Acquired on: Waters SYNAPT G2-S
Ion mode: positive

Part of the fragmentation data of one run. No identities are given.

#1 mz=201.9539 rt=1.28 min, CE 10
strong (>30%): 120.9557 145.9089
medium (5-30%): 70.9396 190.0937 198.8001

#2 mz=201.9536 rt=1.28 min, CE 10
strong (>30%): 54.0146 69.9540 80.9360 120.9481 143.9689

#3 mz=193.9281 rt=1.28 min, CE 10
strong (>30%): 85.8735 118.9225 120.9172 134.8933 139.0935 179.9762

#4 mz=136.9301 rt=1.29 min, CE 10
strong (>30%): 61.7174 68.6655 74.5111 83.6932 85.3951 93.5248 105.1424 106.4736 126.0402

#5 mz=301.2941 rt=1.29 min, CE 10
strong (>30%): 174.8794 207.0899 208.8633 227.2110 244.9095 284.2674 301.2985
medium (5-30%): 93.9343 152.9036 163.8241 290.7649

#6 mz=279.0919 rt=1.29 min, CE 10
strong (>30%): 166.8901 170.9857 173.0497 201.0445 279.0881
medium (5-30%): 72.9984 102.8670 134.9485 139.0020 187.8100 238.9194

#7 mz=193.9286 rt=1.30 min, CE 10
strong (>30%): 53.9432 71.8953 133.8969 133.9909 138.9494 152.8998 172.8594

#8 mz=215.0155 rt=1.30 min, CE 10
strong (>30%): 131.9298 136.9206 136.9256 169.9944 183.8681

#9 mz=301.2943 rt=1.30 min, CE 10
strong (>30%): 106.9676 117.9972 128.8702 172.8629 204.9778 218.8660 301.2979
medium (5-30%): 107.8873 132.9402 144.8466 284.9933

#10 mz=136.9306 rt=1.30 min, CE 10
strong (>30%): 62.8171 63.8165 65.9611 84.6700 99.1083

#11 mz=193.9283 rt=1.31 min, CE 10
strong (>30%): 53.0648 67.0858 76.0854 134.8925 136.9346 152.9059

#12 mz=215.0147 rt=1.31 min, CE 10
strong (>30%): 52.0295 67.0411 118.9177 128.0786 134.9408 136.9318 151.1697 154.9002

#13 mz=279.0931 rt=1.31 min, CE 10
strong (>30%): 74.0568 98.9842 109.0310 139.8307 200.9739 201.0465 254.2731 259.8266

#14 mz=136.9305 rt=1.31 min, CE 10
strong (>30%): 66.8218 71.5418 73.6718 81.8106 82.8639 94.3935 96.9627

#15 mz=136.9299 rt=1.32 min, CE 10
strong (>30%): 70.1476 92.5383 107.2693 120.6934 121.5837

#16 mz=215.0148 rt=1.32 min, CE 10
strong (>30%): 76.0603 77.0872 81.0946 121.1390 136.9300 139.0694

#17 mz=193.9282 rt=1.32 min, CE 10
strong (>30%): 152.9013
medium (5-30%): 109.8552 134.8945 182.0476 187.8890 189.9300

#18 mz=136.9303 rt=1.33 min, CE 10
strong (>30%): 51.0458 56.9363 57.9814 66.8948 98.9840 121.0001

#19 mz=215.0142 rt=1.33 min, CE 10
strong (>30%): 57.0615 80.9077 136.9206 136.9308

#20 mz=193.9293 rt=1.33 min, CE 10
strong (>30%): 138.9510 152.9019 155.9954 160.8895
medium (5-30%): 50.0506 137.1355

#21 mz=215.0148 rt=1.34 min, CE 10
strong (>30%): 64.9468 118.9204 122.9455 136.9306 143.9063 153.8800 177.7836 191.8685 192.8882 200.9304

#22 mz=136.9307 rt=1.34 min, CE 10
strong (>30%): 56.1457 67.9052 71.4494 74.4979 79.8809 85.1611 93.8418 116.8288 122.8776

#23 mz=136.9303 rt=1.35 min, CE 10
strong (>30%): 58.6379 63.6449 73.4116 80.4445 95.1167 98.7680 100.6729 134.8444

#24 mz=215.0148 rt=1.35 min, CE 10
strong (>30%): 77.0892 114.9476 118.9195 131.1742 136.9284 136.9327 140.9263 159.0206 183.8955
medium (5-30%): 80.0278 128.9606 135.1414

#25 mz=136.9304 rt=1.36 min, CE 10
strong (>30%): 50.9389 69.0315 78.9365 121.0650

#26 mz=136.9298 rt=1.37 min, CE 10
strong (>30%): 58.4968 60.1947 76.3567 78.2980 87.5211 87.5329 98.2399 102.0705 103.7843 111.1670

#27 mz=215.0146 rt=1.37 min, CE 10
strong (>30%): 97.8969 136.9180 136.9258 177.1709 178.2015 215.0175

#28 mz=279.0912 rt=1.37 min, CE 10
strong (>30%): 279.0946
medium (5-30%): 74.0497 75.9612 82.0499 182.9039 257.9810

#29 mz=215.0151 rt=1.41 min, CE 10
strong (>30%): 93.0458 118.9186 136.9295 140.9260 164.8971 201.0450 215.0131

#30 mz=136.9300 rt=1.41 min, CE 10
strong (>30%): 56.4622 60.7322 63.2141 64.1515 66.6879 70.5716 75.3339

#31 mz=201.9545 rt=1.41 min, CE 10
strong (>30%): 82.0143 104.9386 128.0003 129.0359 161.9678

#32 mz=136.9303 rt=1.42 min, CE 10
strong (>30%): 71.4179 72.1160 87.0796 100.8971 105.6341 106.2951

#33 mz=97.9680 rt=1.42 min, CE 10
strong (>30%): 60.2209 65.3393 74.7339 75.9488 77.9936 94.9942

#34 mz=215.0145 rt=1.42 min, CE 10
strong (>30%): 105.0125 136.9289 187.0238
medium (5-30%): 141.9136 143.9191

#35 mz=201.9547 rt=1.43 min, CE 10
strong (>30%): 110.0431 112.1137 116.9288 120.9016 125.9772 143.9673 161.9714

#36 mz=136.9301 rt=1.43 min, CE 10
strong (>30%): 59.0611 100.8535 127.1113 133.0516

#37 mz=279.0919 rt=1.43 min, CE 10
strong (>30%): 201.0450 218.9483 241.2088 279.0915
medium (5-30%): 73.9793 248.9559 259.2406

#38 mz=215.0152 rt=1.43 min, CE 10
strong (>30%): 136.9211 202.8257
medium (5-30%): 76.0222 106.1155 181.1401

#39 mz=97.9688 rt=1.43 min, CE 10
strong (>30%): 59.3019 63.3507 68.1208 70.0003 79.5843 86.9961 91.9322

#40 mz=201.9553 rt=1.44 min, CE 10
strong (>30%): 50.3611 60.9142 87.6250 88.3938 90.3088 125.1222 143.9709 192.6442
